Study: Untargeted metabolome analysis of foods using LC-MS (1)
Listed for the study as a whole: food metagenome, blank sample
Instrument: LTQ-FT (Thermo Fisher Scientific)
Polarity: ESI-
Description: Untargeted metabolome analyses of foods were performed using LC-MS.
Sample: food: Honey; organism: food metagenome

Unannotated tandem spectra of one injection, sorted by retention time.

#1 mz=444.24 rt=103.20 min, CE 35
Product m/z | I(rel)
--- | ---
175.16 | 17.9
179.09 | 19.4
354.58 | 13.7
355.26 | 15.2
387.36 | 44.2
388.38 | 73.2
389.50 | 21.9
398.05 | 18.8
399.31 | 24.5
400.25 | 48.2
407.53 | 25.0
415.18 | 16.8
425.36 | 100.0
426.28 | 18.2

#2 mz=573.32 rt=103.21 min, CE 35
Product m/z | I(rel)
--- | ---
243.26 | 2.2
391.45 | 2.2
405.63 | 2.1
519.46 | 100.0
529.50 | 4.2
555.55 | 3.2

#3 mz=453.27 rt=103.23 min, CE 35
Product m/z | I(rel)
--- | ---
407.34 | 100.0
435.04 | 4.7

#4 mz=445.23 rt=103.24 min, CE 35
Product m/z | I(rel)
--- | ---
337.40 | 22.4
352.89 | 26.4
353.52 | 22.6
381.09 | 100.0
387.25 | 37.7
388.27 | 27.1
389.19 | 30.3
399.16 | 37.6
401.45 | 91.0
407.29 | 23.3
408.30 | 22.7
409.33 | 23.0
426.56 | 89.7
427.38 | 38.9

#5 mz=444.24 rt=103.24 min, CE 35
Product m/z | I(rel)
--- | ---
283.18 | 20.3
352.94 | 16.9
354.45 | 23.5
377.39 | 17.5
387.33 | 100.0
388.42 | 18.0
389.41 | 31.6
398.27 | 14.3
399.44 | 28.8
400.54 | 63.4
401.90 | 19.4
408.26 | 18.5
425.51 | 40.3
426.21 | 30.2

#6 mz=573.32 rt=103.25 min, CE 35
Product m/z | I(rel)
--- | ---
519.47 | 100.0
529.59 | 3.2
555.55 | 4.4

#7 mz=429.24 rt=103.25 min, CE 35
Product m/z | I(rel)
--- | ---
158.86 | 22.5
176.12 | 12.4
178.96 | 13.7
263.35 | 13.1
323.50 | 13.0
339.19 | 64.6
341.42 | 100.0
357.30 | 36.5
368.45 | 18.0
385.40 | 21.3
392.10 | 13.5
393.27 | 24.7
410.28 | 41.8
411.42 | 82.7

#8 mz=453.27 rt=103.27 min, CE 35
Product m/z | I(rel)
--- | ---
407.42 | 100.0
435.07 | 4.3

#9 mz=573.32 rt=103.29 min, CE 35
Product m/z | I(rel)
--- | ---
242.97 | 2.3
325.37 | 4.0
453.54 | 2.8
519.40 | 100.0
554.86 | 4.3
555.72 | 5.4

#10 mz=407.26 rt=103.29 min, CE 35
Product m/z | I(rel)
--- | ---
389.37 | 69.6
390.38 | 100.0

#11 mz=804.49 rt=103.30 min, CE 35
Product m/z | I(rel)
--- | ---
741.97 | 2.7
742.85 | 6.2
758.40 | 100.0
759.63 | 2.4
786.48 | 6.4

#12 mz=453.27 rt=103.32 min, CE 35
Product m/z | I(rel)
--- | ---
407.34 | 100.0
435.04 | 5.2

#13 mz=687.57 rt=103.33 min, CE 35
Product m/z | I(rel)
--- | ---
343.13 | 2.3
417.67 | 2.1
433.35 | 2.1
535.52 | 2.1
633.57 | 3.3
641.68 | 100.0
643.48 | 2.4
651.42 | 5.4
669.54 | 8.1
670.49 | 2.1
671.51 | 3.9

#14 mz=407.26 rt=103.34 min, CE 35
Product m/z | I(rel)
--- | ---
389.31 | 88.7
390.34 | 100.0

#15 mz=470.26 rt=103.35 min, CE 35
Product m/z | I(rel)
--- | ---
337.17 | 6.0
353.43 | 5.4
369.73 | 7.0
382.22 | 5.9
407.66 | 11.3
409.38 | 13.0
416.14 | 17.6
423.57 | 6.1
426.32 | 36.6
450.88 | 11.0
451.52 | 45.9
452.33 | 100.0
453.28 | 15.7
455.30 | 6.6

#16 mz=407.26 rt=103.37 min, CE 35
Product m/z | I(rel)
--- | ---
389.39 | 96.5
390.38 | 100.0

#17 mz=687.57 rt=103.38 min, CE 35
Product m/z | I(rel)
--- | ---
479.27 | 2.3
521.48 | 5.8
551.87 | 2.3
641.70 | 100.0
642.47 | 3.3

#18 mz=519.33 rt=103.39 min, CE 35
Product m/z | I(rel)
--- | ---
265.07 | 12.3
463.39 | 5.1
465.37 | 7.4
475.49 | 26.9
476.43 | 16.6
501.43 | 100.0
502.44 | 27.2
503.41 | 31.0
504.51 | 15.0

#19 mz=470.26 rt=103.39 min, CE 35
Product m/z | I(rel)
--- | ---
390.74 | 14.4
408.98 | 12.9
423.95 | 17.5
425.44 | 17.3
426.40 | 31.2
427.16 | 14.1
433.84 | 14.2
450.36 | 16.2
451.56 | 95.4
452.31 | 100.0
453.39 | 68.3
454.51 | 14.3
455.38 | 49.7
456.33 | 13.6

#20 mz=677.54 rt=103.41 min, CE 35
Product m/z | I(rel)
--- | ---
401.22 | 17.0
439.32 | 14.0
491.39 | 16.5
542.96 | 13.8
595.53 | 13.2
610.02 | 30.1
615.48 | 36.4
616.15 | 15.4
619.61 | 15.1
631.75 | 27.5
633.87 | 36.6
641.26 | 86.9
649.97 | 15.0
659.78 | 100.0

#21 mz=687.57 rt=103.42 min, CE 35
Product m/z | I(rel)
--- | ---
497.56 | 2.1
641.67 | 100.0
643.89 | 3.6

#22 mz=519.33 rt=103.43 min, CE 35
Product m/z | I(rel)
--- | ---
265.10 | 11.3
266.14 | 4.2
463.35 | 2.8
465.41 | 6.8
475.32 | 27.6
476.44 | 10.4
501.39 | 100.0
502.51 | 35.0
503.40 | 31.7
504.48 | 12.3

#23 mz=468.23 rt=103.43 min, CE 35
Product m/z | I(rel)
--- | ---
201.33 | 7.0
330.16 | 5.7
381.54 | 7.6
395.60 | 6.2
396.53 | 6.0
398.35 | 5.2
407.43 | 11.5
412.62 | 5.1
426.34 | 36.3
451.39 | 100.0
452.37 | 94.1
453.44 | 36.6
454.39 | 10.4
455.45 | 18.2

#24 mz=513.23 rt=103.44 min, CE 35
Product m/z | I(rel)
--- | ---
259.21 | 3.8
261.13 | 2.6
287.27 | 3.8
379.23 | 2.6
387.33 | 6.7
425.59 | 4.5
451.03 | 6.0
453.56 | 3.4
465.67 | 3.5
467.35 | 100.0
469.25 | 3.3
479.71 | 4.0
494.66 | 15.0
495.47 | 13.2

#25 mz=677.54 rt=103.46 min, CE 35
Product m/z | I(rel)
--- | ---
211.04 | 23.6
269.08 | 19.7
311.48 | 25.2
586.92 | 45.1
609.16 | 41.9
613.19 | 20.4
615.77 | 96.0
617.45 | 36.2
631.09 | 25.4
631.97 | 19.9
633.69 | 30.4
641.47 | 99.4
649.16 | 27.8
659.65 | 100.0

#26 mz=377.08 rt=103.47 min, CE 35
Product m/z | I(rel)
--- | ---
112.93 | 5.9
143.06 | 13.1
160.97 | 67.9
178.94 | 100.0
221.18 | 14.0
250.79 | 15.2
262.81 | 22.8
280.87 | 10.6
333.05 | 10.1
338.95 | 5.8
341.09 | 75.6
349.69 | 6.9
358.88 | 19.7
359.65 | 25.3

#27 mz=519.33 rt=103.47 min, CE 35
Product m/z | I(rel)
--- | ---
223.03 | 2.3
263.19 | 2.0
265.09 | 16.6
463.38 | 3.6
465.48 | 7.7
475.42 | 38.1
476.48 | 14.8
501.43 | 100.0
502.48 | 33.3
503.44 | 40.5
504.41 | 18.9

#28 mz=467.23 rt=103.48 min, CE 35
Product m/z | I(rel)
--- | ---
449.26 | 100.0
450.31 | 30.2
451.40 | 5.0

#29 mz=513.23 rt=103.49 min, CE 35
Product m/z | I(rel)
--- | ---
195.29 | 4.5
282.43 | 3.9
284.25 | 4.2
287.34 | 5.8
367.49 | 4.2
373.41 | 8.2
384.12 | 4.6
408.17 | 5.0
467.33 | 100.0
469.39 | 13.2
479.45 | 4.4
484.81 | 4.3
493.15 | 7.7
495.29 | 35.6

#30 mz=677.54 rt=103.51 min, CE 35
Product m/z | I(rel)
--- | ---
269.25 | 7.8
339.73 | 10.0
459.57 | 8.5
527.48 | 8.4
568.29 | 8.4
585.41 | 21.0
603.68 | 9.9
615.84 | 100.0
630.82 | 6.0
633.26 | 37.0
633.95 | 22.5
641.46 | 39.7
659.21 | 32.7
659.81 | 38.0

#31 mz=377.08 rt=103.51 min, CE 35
Product m/z | I(rel)
--- | ---
112.95 | 11.0
143.13 | 7.9
161.04 | 84.9
178.98 | 100.0
197.09 | 9.5
220.99 | 20.8
246.63 | 9.1
250.79 | 14.7
262.72 | 7.8
339.45 | 9.8
340.53 | 15.7
341.25 | 65.5
358.34 | 16.2
359.45 | 7.5

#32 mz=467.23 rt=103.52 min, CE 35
Product m/z | I(rel)
--- | ---
448.60 | 10.9
449.35 | 100.0
450.38 | 37.1
451.28 | 4.8
452.30 | 2.1

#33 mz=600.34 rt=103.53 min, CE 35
Product m/z | I(rel)
--- | ---
301.31 | 4.7
330.35 | 5.1
397.11 | 12.6
451.82 | 6.0
471.41 | 9.5
520.21 | 6.0
527.63 | 6.2
540.70 | 8.7
556.64 | 7.1
557.47 | 10.5
581.68 | 34.0
582.52 | 100.0
583.48 | 29.2
585.48 | 43.5

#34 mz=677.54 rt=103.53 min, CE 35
Product m/z | I(rel)
--- | ---
371.24 | 24.4
391.15 | 25.2
542.64 | 15.2
591.91 | 30.4
615.74 | 97.5
617.00 | 65.7
618.71 | 17.7
631.96 | 20.9
633.75 | 100.0
642.22 | 63.4
649.75 | 24.5
659.75 | 82.9
660.75 | 51.4
661.67 | 44.7

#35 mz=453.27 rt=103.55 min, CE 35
Product m/z | I(rel)
--- | ---
407.30 | 100.0
408.41 | 97.9
435.15 | 7.4
436.07 | 4.0

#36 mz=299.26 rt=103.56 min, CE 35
Product m/z | I(rel)
--- | ---
185.11 | 4.5
199.05 | 2.7
208.77 | 2.4
221.22 | 2.1
237.24 | 3.3
241.02 | 4.5
253.29 | 100.0
254.22 | 6.7
255.24 | 8.5
263.34 | 3.3
267.30 | 2.7
271.08 | 3.4
281.20 | 36.7
282.95 | 10.9

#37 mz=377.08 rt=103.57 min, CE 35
Product m/z | I(rel)
--- | ---
112.98 | 16.5
143.03 | 8.6
160.95 | 76.8
179.03 | 93.5
221.07 | 11.4
250.80 | 15.5
262.81 | 12.9
281.02 | 16.9
304.92 | 9.7
332.76 | 13.7
333.59 | 7.7
341.12 | 100.0
359.37 | 36.6
361.55 | 7.2

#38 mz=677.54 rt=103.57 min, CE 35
Product m/z | I(rel)
--- | ---
386.43 | 7.8
554.27 | 7.3
580.46 | 6.8
593.16 | 11.0
597.60 | 33.3
606.22 | 8.1
614.57 | 6.2
615.79 | 71.0
616.82 | 23.1
632.41 | 37.1
642.56 | 11.6
659.73 | 100.0
660.67 | 22.0
661.50 | 26.1

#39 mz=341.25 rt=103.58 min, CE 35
Product m/z | I(rel)
--- | ---
122.02 | 88.7
123.04 | 21.2
135.03 | 20.8
178.86 | 20.2
185.09 | 13.7
198.94 | 13.1
281.21 | 12.3
295.49 | 15.8
297.26 | 36.6
311.20 | 16.0
312.72 | 15.5
323.35 | 79.2
325.27 | 17.6
339.37 | 100.0

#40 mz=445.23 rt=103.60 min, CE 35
Product m/z | I(rel)
--- | ---
234.94 | 19.8
239.37 | 20.1
353.24 | 23.5
373.57 | 22.0
381.15 | 89.4
388.49 | 44.1
389.50 | 19.5
391.01 | 24.2
399.15 | 40.6
401.43 | 100.0
407.28 | 31.1
409.15 | 79.3
426.27 | 23.2
427.37 | 67.5

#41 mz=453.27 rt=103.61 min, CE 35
Product m/z | I(rel)
--- | ---
407.35 | 71.8
408.34 | 100.0
435.05 | 4.4
436.08 | 5.1

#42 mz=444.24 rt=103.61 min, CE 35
Product m/z | I(rel)
--- | ---
277.31 | 21.3
336.37 | 25.2
353.75 | 32.9
385.37 | 17.6
387.46 | 100.0
388.67 | 85.4
389.42 | 29.4
399.31 | 20.1
400.44 | 33.5
408.71 | 59.5
416.39 | 19.2
425.55 | 83.9
426.48 | 21.5
427.51 | 23.9

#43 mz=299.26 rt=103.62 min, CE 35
Product m/z | I(rel)
--- | ---
185.00 | 5.6
201.17 | 2.2
237.16 | 5.6
239.24 | 3.4
253.28 | 100.0
254.20 | 2.6
255.23 | 14.2
271.02 | 3.3
281.34 | 21.2
283.15 | 6.5

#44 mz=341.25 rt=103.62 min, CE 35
Product m/z | I(rel)
--- | ---
121.98 | 43.1
122.99 | 15.3
135.00 | 15.4
179.02 | 19.9
213.01 | 13.1
241.11 | 9.2
267.14 | 9.5
279.22 | 18.2
283.38 | 11.1
295.24 | 8.5
297.31 | 41.7
311.38 | 12.3
323.29 | 98.2
339.33 | 100.0

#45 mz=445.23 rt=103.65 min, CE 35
Product m/z | I(rel)
--- | ---
265.30 | 27.1
337.36 | 31.6
353.34 | 42.4
381.18 | 100.0
383.63 | 23.7
384.29 | 37.6
388.47 | 61.2
390.27 | 31.2
398.85 | 22.8
401.28 | 83.9
407.45 | 18.2
409.40 | 50.3
416.25 | 37.2
427.33 | 63.1

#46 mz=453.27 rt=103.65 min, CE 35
Product m/z | I(rel)
--- | ---
407.41 | 80.1
408.38 | 100.0
435.03 | 9.4
436.06 | 6.1

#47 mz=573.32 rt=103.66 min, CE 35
Product m/z | I(rel)
--- | ---
517.73 | 2.6
519.58 | 100.0
529.45 | 3.1
555.41 | 6.6

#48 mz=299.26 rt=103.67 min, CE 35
Product m/z | I(rel)
--- | ---
239.29 | 2.5
253.34 | 100.0
254.46 | 5.0
255.41 | 8.2
263.24 | 2.2
271.13 | 2.1
281.14 | 19.7
283.01 | 8.1
284.13 | 2.2

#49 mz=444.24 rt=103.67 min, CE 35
Product m/z | I(rel)
--- | ---
278.14 | 25.2
325.52 | 24.2
354.35 | 28.2
387.72 | 56.3
389.07 | 100.0
389.74 | 30.3
399.54 | 59.0
400.43 | 53.1
401.53 | 23.6
403.46 | 23.5
407.77 | 37.4
408.66 | 80.6
425.48 | 91.3
426.24 | 46.0

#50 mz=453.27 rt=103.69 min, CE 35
Product m/z | I(rel)
--- | ---
407.34 | 100.0
434.89 | 4.0
435.50 | 2.4

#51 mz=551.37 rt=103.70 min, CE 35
Product m/z | I(rel)
--- | ---
381.47 | 3.0
453.53 | 4.1
467.51 | 3.2
471.14 | 3.1
483.24 | 4.7
489.57 | 2.7
499.75 | 2.2
505.31 | 100.0
507.36 | 11.1
515.47 | 10.5
533.61 | 12.2
534.56 | 2.3
535.25 | 5.1
536.46 | 3.5

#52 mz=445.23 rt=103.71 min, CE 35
Product m/z | I(rel)
--- | ---
283.16 | 30.7
285.20 | 23.4
353.31 | 34.0
355.23 | 57.1
381.04 | 86.6
388.44 | 66.7
398.81 | 34.5
401.33 | 75.1
402.64 | 31.4
407.56 | 49.9
416.32 | 24.6
426.50 | 53.3
427.44 | 100.0
430.16 | 33.1

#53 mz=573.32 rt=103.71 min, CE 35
Product m/z | I(rel)
--- | ---
519.46 | 100.0
527.67 | 3.5
529.28 | 3.4
555.47 | 5.4

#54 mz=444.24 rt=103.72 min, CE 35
Product m/z | I(rel)
--- | ---
241.43 | 11.6
339.91 | 17.6
383.44 | 17.9
387.57 | 100.0
388.33 | 30.0
389.35 | 28.4
390.28 | 29.9
398.25 | 25.8
399.64 | 31.1
407.34 | 31.3
408.21 | 49.5
417.60 | 11.8
426.41 | 15.6
434.20 | 12.4

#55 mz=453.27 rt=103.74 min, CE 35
Product m/z | I(rel)
--- | ---
407.37 | 100.0
435.19 | 5.0

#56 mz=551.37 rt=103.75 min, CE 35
Product m/z | I(rel)
--- | ---
489.31 | 2.1
505.41 | 100.0
507.16 | 2.1
508.37 | 5.8
533.69 | 13.7
535.45 | 2.8

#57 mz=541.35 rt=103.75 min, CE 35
Product m/z | I(rel)
--- | ---
330.09 | 4.4
341.40 | 6.2
368.05 | 3.2
381.62 | 3.7
437.31 | 2.9
452.44 | 5.2
459.47 | 3.7
479.45 | 5.3
481.72 | 3.9
497.33 | 13.4
498.17 | 3.3
505.34 | 4.4
523.30 | 100.0
525.71 | 5.8

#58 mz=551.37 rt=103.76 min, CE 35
Product m/z | I(rel)
--- | ---
203.76 | 2.1
395.23 | 2.1
489.54 | 2.2
490.77 | 3.9
506.29 | 100.0
507.25 | 27.1
508.36 | 21.3
509.48 | 5.3
515.20 | 2.7
516.57 | 2.3
533.84 | 17.3
534.57 | 6.5
535.42 | 28.9
537.31 | 3.1

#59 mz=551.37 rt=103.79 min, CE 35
Product m/z | I(rel)
--- | ---
421.07 | 3.3
489.47 | 2.9
505.33 | 100.0
507.70 | 3.0
533.65 | 6.5
535.01 | 4.2
536.33 | 2.9

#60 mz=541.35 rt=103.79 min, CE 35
Product m/z | I(rel)
--- | ---
159.11 | 3.7
271.35 | 3.6
275.18 | 2.2
315.21 | 3.4
323.43 | 3.3
398.37 | 2.6
429.69 | 2.7
481.58 | 4.3
495.32 | 3.9
496.45 | 2.1
497.39 | 4.4
503.35 | 4.5
523.34 | 100.0
524.64 | 3.6
